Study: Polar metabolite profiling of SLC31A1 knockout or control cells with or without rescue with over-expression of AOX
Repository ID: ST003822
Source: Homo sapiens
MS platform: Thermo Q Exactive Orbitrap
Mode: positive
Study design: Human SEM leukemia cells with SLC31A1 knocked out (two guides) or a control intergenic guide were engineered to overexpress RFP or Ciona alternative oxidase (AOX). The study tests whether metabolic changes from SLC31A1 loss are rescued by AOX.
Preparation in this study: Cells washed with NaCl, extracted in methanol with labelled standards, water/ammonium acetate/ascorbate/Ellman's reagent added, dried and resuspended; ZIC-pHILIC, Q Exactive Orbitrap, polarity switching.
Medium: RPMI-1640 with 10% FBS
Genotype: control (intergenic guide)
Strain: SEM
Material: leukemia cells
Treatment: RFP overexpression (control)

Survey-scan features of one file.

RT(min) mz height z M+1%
12.69 386.995 9.2e4 - -
12.69 368.081 4.0e4 - -
12.72 331.029 1.6e5 1 13
12.72 387.053 3.1e4 - -
12.72 470.040 3.0e4 - -
12.72 471.116 2.9e4 - -
12.72 994.103 2.7e4 - -
12.72 313.019 2.6e4 - -
12.72 499.093 2.6e4 - -
12.72 617.944 2.6e4 - -
12.74 347.071 1.5e5 - -
12.74 393.003 1.1e5 - -
12.74 523.998 7.9e4 - -
12.74 394.096 5.9e4 - -
12.74 539.086 3.6e4 - -
12.74 416.082 3.0e4 - -
12.74 369.053 2.6e4 - -
12.74 460.203 2.5e4 - -
12.74 382.097 2.5e4 - -
12.77 348.055 3.2e4 - -
12.77 276.993 2.4e4 - -
12.80 593.097 2.8e4 - -
12.82 557.073 2.9e4 - -
12.85 144.102 9.2e4 - -
12.85 535.093 3.3e4 - -
12.85 561.101 3.0e4 - -
12.85 827.752 2.7e4 - -
12.85 522.109 2.6e4 - -
12.85 542.087 2.4e4 - -
12.87 520.105 2.3e5 - -
12.87 161.129 2.2e5 1 8
12.87 552.121 4.0e4 - -
12.87 398.072 3.6e4 - -
12.87 525.084 2.8e4 - -
12.90 556.141 4.6e4 - -
12.92 214.009 2.7e4 - -
12.95 356.082 1.5e5 1 13
12.95 172.982 9.2e4 - -
12.95 373.037 3.4e4 - -
12.98 339.055 1.5e5 - -
12.98 167.154 4.9e4 - -
12.98 533.114 4.0e4 - -
12.98 993.903 3.9e4 - -
12.98 276.009 2.6e4 - -
12.98 547.093 2.5e4 - -
13.00 143.154 5.0e4 - -
13.00 190.993 2.6e4 - -
13.00 362.041 2.4e4 - -
13.03 377.011 3.7e4 - -
13.05 988.583 5.5e4 - -
13.05 391.048 4.5e4 - -
13.05 386.092 3.2e4 - -
13.05 602.151 2.7e4 - -
13.08 678.125 3.3e4 - -
13.08 709.643 2.8e4 - -
13.10 234.983 9.4e4 - -
13.10 250.957 2.4e4 - -
13.13 457.059 3.7e4 - -
13.13 988.819 2.9e4 - -
13.16 338.071 1.5e5 1 13
13.16 343.026 9.2e4 - -
13.16 473.032 2.6e4 - -
13.16 156.102 2.4e4 - -
13.18 102.074 3.0e4 - -
13.21 203.103 8.8e4 - -
13.21 988.703 3.2e4 - -
13.23 514.104 2.9e4 - -
13.26 406.097 6.3e4 - -
13.26 411.052 2.9e4 - -
13.28 347.071 9.4e4 1 27
13.31 654.129 3.6e4 - -
13.34 286.055 1.5e5 1 12
13.34 380.129 5.2e4 - -
13.34 322.056 5.1e4 - -
13.34 240.050 4.9e4 - -
13.34 382.014 4.4e4 - -
13.34 422.035 3.4e4 - -
13.34 362.029 3.4e4 - -
13.34 441.134 2.5e4 - -
13.34 129.018 2.5e4 - -
13.34 426.050 2.4e4 - -
13.36 366.039 2.4e5 1 13
13.36 194.045 2.4e5 1 9
13.36 276.071 2.2e5 1 10
13.36 212.056 1.6e5 - -
13.36 258.061 1.1e5 - -
13.36 339.102 5.1e4 - -
13.36 388.022 4.2e4 - -
13.36 176.034 3.9e4 - -
13.36 166.050 3.5e4 - -
13.36 425.139 3.4e4 - -
13.36 660.171 3.3e4 - -
13.36 385.072 3.3e4 - -
13.36 687.104 2.9e4 - -
13.36 138.019 2.7e4 - -
13.36 401.049 2.4e4 - -
13.36 222.040 2.4e4 - -
13.41 456.098 7.6e4 - -
13.44 461.054 2.7e4 - -
13.44 365.008 2.3e4 - -
13.46 481.082 8.2e4 - -
13.46 503.065 6.3e4 - -
13.46 438.085 2.8e4 - -
13.46 403.048 2.6e4 - -
13.46 348.055 2.3e4 - -
13.49 100.087 2.7e5 - -
13.49 443.094 3.4e4 - -
13.52 188.129 3.1e4 - -
13.54 246.181 8.4e4 - -
13.57 827.919 2.9e4 2 51
13.59 90.095 3.6e4 - -
13.59 779.512 3.2e4 - -
13.62 154.124 9.8e4 - -
13.62 136.100 4.5e4 - -
13.65 714.806 4.9e4 - -
13.65 199.091 4.0e4 - -
13.65 84.081 3.3e4 - -
13.65 154.130 2.6e4 - -
13.67 371.021 1.8e5 1 13
13.67 779.604 5.1e4 - -
13.67 393.003 5.0e4 - -
13.67 137.117 3.7e4 - -
13.67 710.359 2.9e4 - -
13.67 628.131 2.4e4 - -
13.70 366.065 3.5e5 - -
13.70 386.995 4.3e4 - -
13.72 349.039 8.2e4 - -
13.72 412.071 6.1e4 - -
13.72 394.096 2.8e4 - -
13.72 414.087 2.5e4 - -
13.72 177.109 2.4e4 - -
13.75 432.097 2.9e4 - -
13.75 331.029 2.6e4 - -
13.77 367.069 5.0e4 - -
13.77 193.002 3.3e4 - -
13.83 714.638 4.6e4 - -
13.83 281.029 4.4e4 - -
13.83 419.043 2.5e4 - -
13.85 779.785 2.5e4 - -
13.88 401.031 5.7e4 - -
13.90 343.026 7.8e4 - -
13.90 828.252 3.0e4 - -
13.90 714.471 3.0e4 - -
13.93 560.107 7.7e4 1 26
13.93 321.044 4.6e4 - -
13.93 565.062 2.6e4 - -
13.96 367.093 6.4e4 - -
13.96 857.362 5.1e4 - -
13.96 779.696 4.6e4 - -
13.96 185.118 3.7e4 - -
13.96 207.018 3.4e4 - -
13.96 270.148 2.9e4 - -
13.96 721.501 2.5e4 - -
13.98 70.065 1.3e5 - -
13.98 714.722 5.7e4 - -
13.98 396.076 3.4e4 - -
14.01 175.109 1.1e5 - -
14.01 627.117 4.3e4 - -
14.01 484.093 2.7e4 - -
14.01 536.166 2.3e4 - -
14.03 175.127 2.3e5 - -
14.03 175.057 8.6e4 - -
14.03 87.092 2.5e4 - -
14.03 159.157 2.4e4 - -
14.06 779.512 4.9e4 - -
14.06 235.057 3.0e4 - -
14.08 175.129 2.2e5 - -
14.08 219.083 1.5e5 - -
14.08 184.130 1.4e5 - -
14.08 253.096 1.0e5 - -
14.08 175.131 1.0e5 - -
14.08 218.186 7.0e4 - -
14.08 229.091 4.4e4 - -
14.08 219.109 3.3e4 - -
14.08 213.075 3.1e4 - -
14.08 185.138 3.1e4 - -
14.08 238.115 2.8e4 - -
14.08 447.346 2.4e4 - -
14.11 70.065 1.9e5 - -
14.11 116.071 1.2e5 - -
14.11 185.119 9.5e4 - -
14.11 179.091 5.0e4 - -
14.11 74.023 2.9e4 - -
14.11 73.065 2.4e4 - -
14.14 175.111 3.1e5 - -
14.14 130.098 3.0e5 - -
14.14 207.109 1.3e5 - -
14.14 138.105 9.3e4 - -
14.14 175.107 5.5e4 - -
14.14 779.421 4.4e4 - -
14.14 73.063 3.8e4 - -
14.14 87.079 2.6e4 - -
14.14 185.060 2.5e4 - -
14.16 175.125 2.1e5 - -
14.16 167.104 8.2e4 - -
14.16 157.108 5.9e4 - -
14.16 175.094 3.2e4 - -
14.16 212.165 2.9e4 - -
14.16 186.076 2.6e4 - -
14.16 175.136 2.6e4 - -
14.16 114.055 2.5e4 - -
14.16 126.055 2.4e4 - -
14.19 175.180 1.1e5 - -
14.19 185.119 8.5e4 - -
14.19 75.075 6.0e4 - -
14.19 177.126 2.9e4 - -
14.19 122.084 2.5e4 - -
14.21 185.120 7.2e4 - -
14.21 263.104 2.9e4 - -
14.21 198.149 2.8e4 - -
14.21 165.068 2.7e4 - -
14.24 187.131 4.0e4 - -
14.24 175.104 3.6e4 - -
14.24 779.512 2.4e4 - -
14.24 125.038 2.4e4 - -
14.24 496.093 2.4e4 - -
14.26 521.063 2.4e4 - -
14.29 175.182 6.1e4 - -
14.29 199.170 2.8e4 - -
14.29 714.554 2.7e4 - -
14.32 88.076 3.6e5 - -
14.34 509.076 2.9e4 - -
14.37 163.071 6.8e4 - -
14.45 526.104 8.5e4 1 22
14.45 531.060 4.7e4 - -
14.45 709.930 3.3e4 - -
14.45 168.066 2.4e4 - -
14.47 419.062 3.9e4 - -
14.47 575.085 2.8e4 - -
14.50 186.149 2.6e4 - -
14.52 227.184 3.0e4 - -
14.55 193.134 2.7e4 - -
14.58 189.135 8.1e4 - -
14.65 175.113 3.4e4 - -
14.68 221.003 8.9e4 - -
14.68 249.108 5.4e4 - -
14.68 168.946 5.4e4 - -
14.68 242.985 3.8e4 - -
14.68 171.077 2.9e4 - -
14.70 714.722 2.6e4 - -
14.73 234.918 6.9e4 - -
14.73 456.938 6.6e4 - -
14.73 190.119 2.4e4 - -
14.73 709.786 2.4e4 - -
14.73 436.341 2.4e4 - -
14.76 239.128 2.6e4 - -
14.83 257.933 5.2e4 - -
14.86 211.169 2.6e4 - -
14.94 129.066 3.9e4 - -
14.99 505.063 5.5e4 - -
15.04 710.217 2.8e4 - -
15.07 168.946 1.9e5 - -
15.07 221.003 8.8e4 - -
15.07 231.098 3.9e4 - -
15.07 249.108 3.5e4 - -
15.09 709.786 2.6e4 - -
15.15 237.196 2.6e4 - -
15.17 440.942 8.6e4 - -
15.17 552.102 3.2e4 - -
15.20 498.109 5.6e4 1 28
15.22 277.200 2.5e4 - -
15.30 234.918 1.2e5 - -
15.30 168.946 9.6e4 - -
15.30 172.097 2.9e4 - -
15.38 371.314 3.4e4 - -
15.40 234.918 2.2e5 - -
15.40 274.910 1.4e5 - -
15.40 168.946 1.3e5 - -
15.40 242.985 6.9e4 - -
15.40 229.199 3.9e4 - -
15.40 184.920 2.7e4 - -
15.43 255.009 2.4e4 - -
15.51 172.133 1.1e5 1 10
15.61 294.227 3.4e4 - -
15.64 274.910 2.8e5 - -
15.64 168.946 2.8e5 - -
15.64 152.047 1.7e5 - -
15.64 242.985 8.0e4 - -
15.64 221.003 7.4e4 - -
15.64 250.892 6.3e4 - -
15.64 184.920 3.5e4 - -
15.64 186.912 3.0e4 - -
15.64 155.107 2.9e4 - -
15.64 218.949 2.5e4 - -
15.64 153.066 2.5e4 - -
15.74 241.155 4.1e4 - -
15.79 710.217 2.5e4 - -
15.82 180.045 1.1e5 - -
15.87 227.212 2.5e4 - -
15.92 206.114 5.0e4 - -
15.97 236.124 2.4e4 - -
16.03 552.102 3.1e4 - -
16.10 139.018 8.4e4 - -
16.15 370.981 2.9e4 - -
16.21 220.925 3.5e4 - -
16.23 322.909 6.1e4 - -
16.23 211.097 2.5e4 - -
16.26 400.886 5.3e4 - -
16.26 162.087 4.7e4 - -
16.31 335.944 3.0e4 - -
16.31 250.994 2.5e4 - -
16.34 146.093 8.6e4 - -
16.36 352.971 4.0e4 - -
16.39 208.155 5.1e4 - -
16.41 280.983 5.2e4 - -
16.41 311.945 3.5e4 - -
16.41 293.989 3.0e4 - -
16.41 388.992 2.4e4 - -
16.44 177.106 3.7e4 - -
16.44 334.960 3.3e4 - -
16.44 353.955 3.2e4 - -
16.47 346.981 4.5e4 - -
16.54 304.899 3.6e4 - -
16.57 274.994 9.2e4 - -
16.67 163.072 1.1e5 - -
16.70 202.108 2.4e4 - -
16.73 256.984 3.5e4 - -
16.78 440.942 5.5e4 - -
16.78 597.069 2.6e4 - -
16.83 575.086 2.8e4 - -
16.86 182.078 7.2e4 - -
16.88 158.165 1.4e5 - -
16.88 221.003 1.1e5 - -
16.88 142.948 7.0e4 - -
16.88 242.985 6.0e4 - -
16.88 156.949 3.2e4 - -
16.88 462.925 2.4e4 - -
16.91 168.123 3.2e4 - -
17.01 293.005 4.6e4 - -
17.04 278.903 4.6e4 - -
17.04 298.994 3.4e4 - -
17.06 393.946 8.2e4 - -
17.09 351.937 1.1e5 1 19
17.09 221.017 7.5e4 - -
17.09 137.050 3.5e4 - -
17.11 375.936 1.0e5 - -
17.14 197.017 9.9e4 - -
17.14 452.880 8.5e4 - -
17.14 710.072 2.4e4 - -
17.17 378.900 5.9e4 - -
17.17 244.933 4.4e4 - -
17.22 375.902 4.0e4 - -
17.22 219.983 3.8e4 - -
17.24 140.959 4.2e4 - -
17.24 257.968 2.4e4 - -
17.27 179.061 5.4e4 - -
17.27 160.901 3.0e4 - -
17.32 143.040 1.8e5 - -
17.32 297.959 9.4e4 - -
17.32 438.840 6.5e4 - -
17.32 239.028 5.1e4 - -
17.32 218.936 3.1e4 - -
17.32 215.028 2.5e4 - -
17.35 135.077 6.3e4 - -
17.35 198.001 4.8e4 - -
17.35 97.991 2.9e4 - -
17.35 434.333 2.5e4 - -
17.37 315.970 9.4e4 - -
17.37 418.892 5.1e4 - -
17.37 176.092 3.5e4 - -
17.37 390.877 3.4e4 - -
17.37 174.998 2.5e4 - -
17.37 404.857 2.5e4 - -
17.40 161.050 1.6e5 - -
17.40 367.093 3.3e4 - -
17.43 78.956 2.3e4 - -
17.45 374.902 2.3e5 - -
17.45 273.960 5.7e4 - -
17.45 119.040 4.1e4 - -
17.45 203.956 3.5e4 - -
17.45 237.993 3.4e4 - -
17.45 300.884 3.1e4 - -
17.45 460.823 3.0e4 - -
17.48 296.925 1.3e5 - -
17.48 422.866 5.4e4 - -
17.48 344.891 3.8e4 - -
17.48 203.223 3.6e4 - -
17.48 440.874 2.5e4 - -
17.48 360.864 2.4e4 - -
17.50 164.930 9.4e4 - -
17.50 186.944 8.9e4 - -
17.50 202.934 4.6e4 - -
17.50 400.856 4.5e4 - -
17.50 266.915 4.4e4 - -
17.50 300.897 3.1e4 - -
17.50 146.926 2.6e4 - -
17.50 462.857 2.5e4 - -
17.50 196.980 2.5e4 - -
17.50 366.872 2.4e4 - -
17.53 250.892 1.1e5 - -
17.53 218.949 7.9e4 - -
17.53 226.937 6.6e4 - -
17.53 362.897 6.3e4 - -
17.53 308.885 4.0e4 - -
17.53 266.897 3.8e4 - -
17.53 374.856 3.8e4 - -
17.53 398.871 3.4e4 - -
17.53 322.879 3.2e4 - -
17.53 204.923 3.1e4 - -
17.56 356.855 7.3e4 - -
